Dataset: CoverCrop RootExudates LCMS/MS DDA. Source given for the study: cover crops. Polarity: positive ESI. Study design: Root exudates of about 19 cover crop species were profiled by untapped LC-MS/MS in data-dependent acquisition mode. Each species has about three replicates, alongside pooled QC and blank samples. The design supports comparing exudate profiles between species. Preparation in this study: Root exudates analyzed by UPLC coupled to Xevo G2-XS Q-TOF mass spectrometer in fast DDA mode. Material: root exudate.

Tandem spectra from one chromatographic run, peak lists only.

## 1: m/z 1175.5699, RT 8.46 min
peak_mz;Abundance
444.160;28
540.128;12
596.103;12
599.266;52
599.283;76
601.407;12
626.245;10
641.230;10
642.652;11
661.231;12
789.274;26
808.136;19
811.402;16
842.239;13
865.454;10
887.403;100
888.240;22
888.410;47
889.426;13
893.365;11
909.274;10
910.372;19
911.297;17
994.367;14
1030.999;12
1039.484;11
1043.080;13
1043.360;21
1087.451;25
1111.563;18
1122.528;10
1156.463;18
1172.522;20

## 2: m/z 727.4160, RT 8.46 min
peak_mz;Abundance
87.044;12
87.054;8
89.062;39
105.064;36
105.074;65
131.070;28
133.089;100
134.091;10
165.099;13
175.097;20
175.105;10
177.111;17
177.121;34
182.123;10
209.116;10
211.139;10
225.122;26
229.127;9
235.135;11
250.136;12
253.161;9
254.165;12
269.154;92
275.782;9
295.168;14
313.175;20
357.204;13
449.211;9
465.753;10
496.273;10
580.357;11
589.279;8
630.322;11
654.274;8
710.413;8
727.409;18

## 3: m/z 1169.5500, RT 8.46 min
peak_mz;Abundance
178.047;4
493.285;10
662.295;4
755.408;7
793.472;4
866.453;8
871.483;5
878.464;4
881.385;4
883.167;4
885.387;15
887.398;4
888.406;4
904.495;7
1028.029;5
1037.447;5
1081.162;5
1129.459;4
1130.365;4
1134.537;4
1134.585;6
1135.484;4
1153.114;4
1165.401;4
1169.534;100

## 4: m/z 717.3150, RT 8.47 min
peak_mz;Abundance
177.114;3
265.106;4
266.083;3
281.145;2
311.124;5
321.857;2
368.296;2
403.172;2
423.211;2
429.189;100
429.227;10
430.198;24
430.229;3
431.238;3
451.183;2
483.223;3
503.308;3
509.241;3
584.809;2
603.244;4
691.990;2
699.406;2

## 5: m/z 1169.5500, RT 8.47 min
peak_mz;Abundance
245.146;26
622.297;29
827.906;25
886.399;79
886.499;54
887.318;36
887.374;29
887.405;25
903.382;61
904.386;28
904.694;36
907.845;100
916.326;50
918.239;47
1004.410;32
1014.037;28
1023.444;33
1037.511;26
1081.779;26
1124.589;42
1124.871;32
1128.591;29
1133.538;53
1152.121;29

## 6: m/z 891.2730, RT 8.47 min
peak_mz;Abundance
133.086;1
265.108;2
275.133;1
311.123;1
338.189;1
401.287;1
421.151;1
471.191;1
479.234;1
480.158;1
507.920;1
574.418;1
601.261;1
602.233;1
603.254;4
623.291;1
666.598;1
667.180;2
751.958;3
775.795;2
790.042;1
801.880;1
814.719;1
816.181;1
833.230;1
833.424;1
847.429;1
850.371;1
850.449;1
855.501;1
873.457;1
873.511;2
874.594;1
876.531;1
883.496;1
891.273;100

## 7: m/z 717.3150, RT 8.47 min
peak_mz;Abundance
80.050;2
147.128;3
159.138;2
270.117;3
280.151;3
294.150;3
311.111;3
321.861;2
359.173;3
370.134;2
387.135;2
387.221;3
388.262;5
426.164;5
426.795;4
429.190;100
429.228;16
429.249;3
430.192;27
430.231;7
451.242;2
472.911;3
479.743;2
531.234;4
534.323;4
541.797;5
543.325;3
552.377;2
565.290;2
576.346;2
594.224;2
599.727;2
616.081;3
649.997;5
672.361;3
677.345;2

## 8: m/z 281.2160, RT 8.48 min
peak_mz;Abundance
67.056;24
81.073;57
93.072;31
95.085;50
95.092;27
96.091;26
97.104;48
105.070;31
105.077;32
106.074;21
107.089;28
109.101;32
110.107;19
121.095;27
123.080;20
131.084;21
135.115;34
145.070;25
149.134;18
155.073;30
157.109;46
161.100;23
172.116;24
175.122;27
197.101;20
202.052;24
202.062;33
203.052;21
220.133;20
222.135;22
238.029;100
240.173;19
253.065;34
264.092;22
264.173;59
266.016;20

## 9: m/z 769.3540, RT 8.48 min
peak_mz;Abundance
89.061;1
149.029;3
153.094;1
163.076;2
185.112;2
188.105;2
194.079;2
197.121;2
227.139;1
227.172;2
232.135;2
265.110;2
269.100;2
323.138;1
323.154;1
324.043;1
325.182;2
333.788;2
362.236;6
366.268;3
398.224;2
417.231;2
435.266;1
471.165;1
481.290;2
491.124;1
501.984;1
529.221;2
546.195;1
589.293;2
633.391;1
654.344;2
688.983;2
706.457;3
707.342;1
769.360;100

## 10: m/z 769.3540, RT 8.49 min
peak_mz;Abundance
89.060;47
153.095;35
173.133;39
175.106;29
177.119;33
207.072;38
235.137;28
241.114;30
248.100;65
254.138;37
261.130;34
265.105;73
265.119;100
294.180;76
311.119;29
323.154;30
340.817;30
425.306;28
471.154;28
472.153;33
483.199;28
507.218;39
520.175;37
522.024;35
529.226;35
556.755;71
569.310;51
600.269;49
608.123;34
663.349;52
698.613;30
698.831;28
709.452;61
718.759;37
729.367;28
729.405;34

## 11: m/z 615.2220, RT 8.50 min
peak_mz;Abundance
59.050;8
117.090;13
117.096;16
121.104;3
158.915;3
163.112;5
175.132;15
180.074;3
201.168;4
233.179;12
311.129;17
327.102;100
327.163;3
328.103;7
349.278;5
353.225;3
395.109;3
407.307;3
430.222;3
434.121;3
456.299;3
489.183;3
514.176;3
517.322;3
533.245;3
570.182;3
571.222;3
575.333;3
575.434;3
576.533;3
579.393;3
584.392;3
598.218;3
598.336;3
598.477;3
609.155;3

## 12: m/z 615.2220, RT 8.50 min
peak_mz;Abundance
59.054;6
117.091;23
117.100;10
157.081;3
173.116;5
175.135;12
200.089;3
257.152;3
267.145;3
276.149;3
289.109;5
311.120;10
311.135;13
312.132;4
326.224;3
327.099;100
328.099;10
328.113;6
347.140;5
354.278;3
372.249;3
413.082;3
457.238;3
465.258;3
465.744;4
472.253;4
473.271;4
493.229;4
499.113;3
503.335;3
526.250;3
533.926;4
541.244;3
558.671;3
575.070;3
597.474;3

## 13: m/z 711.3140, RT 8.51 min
peak_mz;Abundance
89.059;2
121.066;4
165.096;5
201.131;2
227.138;2
231.135;2
283.221;3
305.163;3
326.167;5
335.844;2
387.114;2
422.949;3
423.195;100
423.211;79
424.200;31
473.168;2
562.144;4
564.177;2
565.748;2
568.299;3
579.827;9
615.386;3
617.292;2
632.236;2
684.416;2
684.724;3
706.867;2

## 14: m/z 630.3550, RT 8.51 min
peak_mz;Abundance
101.063;38
142.940;37
191.130;43
226.151;100
256.189;38
257.146;75
301.106;68
312.137;81
320.194;44
327.095;38
327.120;83
337.149;38
342.234;76
343.124;93
379.231;38
396.201;37
415.257;65
438.172;37
439.109;41
444.210;41
460.249;35
487.262;38
492.303;65
510.296;54
512.337;35
549.317;35
550.970;46
554.321;38
563.368;44
571.380;37
573.323;44
591.236;46
595.278;44
612.225;44

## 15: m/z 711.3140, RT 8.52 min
peak_mz;Abundance
168.137;2
251.106;3
308.117;2
311.125;5
312.133;2
423.196;100
424.205;24
425.205;2
429.196;3
430.236;3
525.234;2
543.132;2
621.361;2
672.407;4
711.307;14

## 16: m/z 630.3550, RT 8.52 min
peak_mz;Abundance
81.068;20
89.062;27
101.061;27
166.095;66
199.147;20
212.106;22
231.132;21
238.106;55
292.218;31
343.076;21
343.173;34
366.113;30
379.285;35
407.124;21
410.068;23
420.216;41
435.146;26
435.222;34
445.224;21
473.330;51
498.823;100
556.867;32
571.306;20
573.162;21
584.255;35
589.304;25
589.344;36
602.305;30
620.294;50
621.821;40
622.313;23
630.357;97

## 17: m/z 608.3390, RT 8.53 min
peak_mz;Abundance
162.002;29
177.109;22
207.107;22
235.127;30
253.163;20
261.160;29
265.106;24
265.189;28
302.222;22
305.216;30
311.118;37
311.135;40
321.237;38
321.254;43
323.141;23
329.182;30
394.886;20
422.182;19
422.298;49
423.263;22
433.263;19
437.129;19
437.206;28
437.221;46
441.278;19
462.297;24
471.162;19
486.261;24
488.247;37
506.255;23
513.372;19
525.141;19
546.900;24
561.290;33
580.286;19
608.340;100

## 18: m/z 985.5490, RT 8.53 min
peak_mz;Abundance
141.014;6
141.025;11
147.067;13
189.175;7
215.173;6
217.201;21
303.076;9
339.260;6
405.358;21
406.364;15
423.361;100
423.379;33
424.363;24
463.276;7
483.367;7
531.242;8
545.373;6
581.347;6
581.388;40
582.393;7
596.983;7
599.377;7
615.571;9
642.385;6
649.413;9
659.401;6
659.423;6
666.936;8
749.169;7
754.427;12
793.087;8
891.482;21
897.961;8
941.529;10
967.519;10
977.936;8

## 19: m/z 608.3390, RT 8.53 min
peak_mz;Abundance
145.104;64
149.027;68
149.097;57
154.076;64
181.088;57
211.113;50
225.079;52
251.131;61
276.118;80
297.056;55
305.103;86
314.114;50
316.228;52
343.214;68
355.095;84
357.174;73
358.706;55
366.233;75
389.046;61
390.069;64
399.124;50
399.418;55
421.218;91
430.220;57
437.211;50
460.227;80
471.171;52
489.290;50
493.369;52
505.271;57
518.351;100
519.250;52
530.952;82
546.281;50
563.637;52
600.779;57

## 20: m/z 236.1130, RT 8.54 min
peak_mz;Abundance
81.034;3
105.068;3
107.088;2
181.100;2
206.100;7
207.104;100
208.109;7
220.112;4
221.119;11
234.188;3

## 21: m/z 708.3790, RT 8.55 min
peak_mz;Abundance
151.084;3
201.115;3
289.136;3
311.127;11
329.165;3
341.256;5
391.663;4
421.253;3
440.196;4
447.030;4
463.023;3
469.983;3
537.158;6
548.290;5
559.250;4
562.967;3
566.384;4
569.791;3
613.328;4
619.181;3
620.347;3
626.251;5
631.418;5
634.859;3
642.970;5
666.350;3
673.289;7
690.304;3
691.160;4
702.659;3
704.038;4
708.383;100

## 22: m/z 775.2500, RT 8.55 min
peak_mz;Abundance
133.086;2
133.092;2
149.026;1
207.067;1
223.130;1
235.996;1
247.094;1
265.104;3
266.113;1
429.191;2
430.360;2
479.147;1
497.325;3
515.166;1
523.318;1
536.244;1
551.278;1
559.992;1
569.957;1
589.172;3
610.139;1
611.358;1
615.285;1
635.365;2
637.358;1
659.376;2
680.359;1
692.979;1
703.432;1
725.858;1
727.720;2
731.444;1
741.415;14
744.060;1
747.400;1
775.258;100

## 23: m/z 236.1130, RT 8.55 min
peak_mz;Abundance
152.119;2
194.095;3
206.095;5
207.105;100
208.107;17
221.118;8
221.130;2

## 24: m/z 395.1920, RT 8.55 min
peak_mz;Abundance
91.053;15
91.061;46
111.085;19
121.025;15
130.121;16
133.067;19
133.106;14
144.936;17
147.114;16
153.023;15
158.999;18
167.105;16
173.131;34
176.018;19
191.108;15
205.050;25
206.979;16
215.042;18
223.099;16
238.103;25
239.089;16
253.165;22
268.119;27
277.174;19
291.161;16
296.170;16
313.191;19
315.275;34
319.382;41
339.169;100
340.144;15
354.181;17
377.244;16
377.324;16
380.198;46
381.218;18

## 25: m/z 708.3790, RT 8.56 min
peak_mz;Abundance
136.917;17
201.118;23
205.121;20
273.175;48
311.125;22
325.195;19
337.170;17
351.181;46
379.256;36
396.487;21
401.229;59
413.131;21
429.179;47
441.187;54
441.244;22
447.672;32
453.125;20
473.208;17
485.041;40
511.270;19
522.632;27
538.303;21
551.150;22
551.238;17
585.326;17
589.313;27
589.514;27
593.270;19
600.349;35
604.132;45
626.965;18
641.326;29
672.420;18
674.370;19
691.471;24
708.373;100

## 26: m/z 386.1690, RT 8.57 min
peak_mz;Abundance
91.052;66
105.034;41
109.040;39
109.110;37
114.970;46
135.113;37
137.140;90
147.122;44
149.132;42
155.004;51
159.017;47
161.135;46
174.023;73
188.106;39
194.076;80
194.088;37
196.138;59
200.204;41
201.105;39
209.042;44
225.177;59
231.104;61
231.211;42
247.109;47
253.122;100
263.983;41
289.072;49
300.126;41
300.154;41
304.132;76
311.196;63
329.672;83
339.203;41
341.148;42
345.154;81
369.246;51

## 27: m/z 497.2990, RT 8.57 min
peak_mz;Abundance
89.061;14
109.109;38
110.034;23
196.063;12
210.086;37
210.098;13
224.125;14
245.041;12
251.028;16
258.145;16
259.172;27
261.201;20
264.140;14
294.112;16
300.119;23
316.192;13
342.369;12
352.120;13
360.300;13
379.772;13
394.208;12
402.303;15
421.367;53
437.261;16
452.236;16
453.350;21
455.345;13
456.222;32
456.246;13
457.298;14
457.347;100
457.367;40
458.268;12
462.269;28
479.268;22
479.312;14

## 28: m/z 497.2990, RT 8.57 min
peak_mz;Abundance
129.028;18
177.081;17
179.108;15
191.100;22
211.098;14
219.179;16
223.094;31
230.058;14
257.045;17
258.149;41
272.171;16
274.087;14
279.811;14
283.095;20
299.095;15
332.189;14
339.680;23
355.077;21
369.103;20
386.953;17
407.184;17
417.175;18
421.359;100
423.212;24
439.239;15
439.398;22
453.343;15
455.281;17
457.127;30
457.150;17
457.267;30
457.357;56
462.192;15
464.294;15
477.222;35
497.292;95

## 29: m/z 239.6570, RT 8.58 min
peak_mz;Abundance
74.060;3
88.076;26
102.091;23
116.107;8
130.123;3
200.201;100

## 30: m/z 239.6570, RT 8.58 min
peak_mz;Abundance
88.076;29
102.091;21
116.107;8
200.201;100

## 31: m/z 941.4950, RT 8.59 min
peak_mz;Abundance
252.199;2
305.093;3
308.168;3
327.255;3
343.134;2
355.132;2
377.806;2
384.280;6
403.354;10
422.360;4
423.205;3
496.233;2
584.954;2
620.311;3
621.944;4
624.339;9
625.311;2
642.202;2
680.835;2
690.316;3
729.046;2
742.381;2
745.370;2
813.904;3
862.178;2
879.441;3
881.103;2
900.321;2
909.001;3
924.497;2
925.226;4
941.493;100

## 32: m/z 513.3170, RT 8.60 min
peak_mz;Abundance
90.056;8
127.037;11
129.054;7
149.138;19
157.090;8
189.047;9
207.064;7
215.098;25
241.084;7
259.110;16
259.122;12
291.113;7
303.144;100
329.158;7
329.297;12
343.125;7
346.172;7
390.155;11
409.279;7
410.272;6
413.268;7
417.172;6
419.136;9
423.226;9
425.180;6
425.260;6
427.442;9
440.767;7
468.238;7
472.274;7
483.038;10
495.236;8
495.307;7
495.324;8
497.260;11
505.950;9

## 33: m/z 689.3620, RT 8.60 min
peak_mz;Abundance
159.113;2
187.112;1
197.089;3
223.194;2
247.974;2
289.175;1
291.223;1
293.210;2
339.199;1
343.131;3
344.138;1
367.171;1
371.209;1
372.104;1
375.136;1
390.174;1
405.218;3
443.194;2
463.230;1
465.254;2
485.288;2
490.219;1
496.771;4
497.766;1
542.088;1
548.482;1
549.375;1
566.940;1
571.297;2
594.672;2
607.360;1
643.352;2
644.324;2
671.366;2
671.445;2
689.372;100

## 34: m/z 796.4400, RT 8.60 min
peak_mz;Abundance
125.098;1
180.060;1
210.077;1
267.094;1
281.297;1
318.128;1
343.159;3
392.297;1
401.234;1
414.412;2
446.228;1
446.761;1
471.994;1
477.178;1
482.174;1
482.744;1
487.322;2
504.255;2
509.301;1
527.324;1
533.682;1
587.293;1
598.739;1
603.234;2
603.654;1
616.337;1
647.355;1
648.799;1
658.272;1
664.369;1
692.773;1
705.106;1
751.411;2
779.340;1
779.363;1
796.444;100

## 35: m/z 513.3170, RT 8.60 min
peak_mz;Abundance
97.063;6
114.094;30
131.089;6
146.108;5
156.174;5
173.083;7
196.157;5
242.091;8
259.117;31
261.131;12
279.175;7
288.191;5
290.233;21
292.231;5
299.164;5
303.144;100
304.156;12
305.113;8
305.160;5
315.704;8
322.189;5
347.122;10
349.120;7
371.161;5
372.301;8
383.155;6
390.159;7
392.247;7
395.153;5
410.343;11
426.309;5
449.334;7
454.331;9
486.286;8
496.257;8
510.272;6

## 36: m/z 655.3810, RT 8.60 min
peak_mz;Abundance
211.187;3
339.194;100
340.201;11
496.266;12
496.763;6

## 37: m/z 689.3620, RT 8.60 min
peak_mz;Abundance
101.093;1
131.069;2
133.084;2
171.103;2
225.162;2
250.088;2
268.100;1
279.226;1
301.187;2
329.103;2
342.202;2
355.222;2
370.170;2
373.243;2
374.060;2
375.081;2
406.200;2
407.118;3
434.757;2
468.296;3
480.723;1
496.274;4
557.703;2
561.535;2
575.840;2
600.382;2
606.755;3
609.216;2
614.291;4
630.269;2
642.856;3
646.297;2
649.253;3
672.331;3
672.356;1
689.372;100

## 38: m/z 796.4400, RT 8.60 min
peak_mz;Abundance
99.042;1
269.108;2
415.074;1
423.371;2
435.178;1
441.368;1
443.200;1
457.222;1
472.183;2
477.320;1
481.168;1
494.199;1
496.258;1
528.302;1
533.229;1
558.388;1
587.402;1
599.385;1
603.325;1
612.208;1
622.298;2
637.110;1
644.296;1
664.466;2
676.377;1
709.079;1
722.262;1
723.419;1
729.255;2
738.424;2
757.304;1
759.220;1
764.261;2
778.956;1
785.796;1
796.445;100

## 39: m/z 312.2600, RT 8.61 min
peak_mz;Abundance
79.056;71
81.067;29
81.072;43
83.084;31
84.087;37
95.088;30
97.095;27
97.102;100
100.111;26
100.116;53
109.101;22
110.079;34
115.078;22
121.104;51
126.129;24
135.118;62
137.064;23
157.131;26
177.165;85
180.107;22
187.120;41
200.147;23
211.159;45
212.216;44
220.153;31
228.139;53
236.181;53
240.175;33
254.148;35
255.198;37
269.050;29
275.149;22
281.102;26
294.285;66
296.323;42
306.155;33

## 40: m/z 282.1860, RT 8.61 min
peak_mz;Abundance
57.070;9
81.072;11
81.077;10
91.054;11
95.086;10
103.054;9
105.068;9
107.053;12
109.110;29
112.988;10
121.104;32
124.089;10
131.085;9
134.093;21
134.110;12
139.090;10
170.093;11
173.138;9
174.090;15
180.103;17
184.110;9
186.131;29
198.131;9
205.021;9
210.205;10
211.146;10
224.151;18
237.030;15
237.067;13
251.093;100
253.192;11
263.907;13
265.105;16
266.093;21
266.110;44
266.124;19
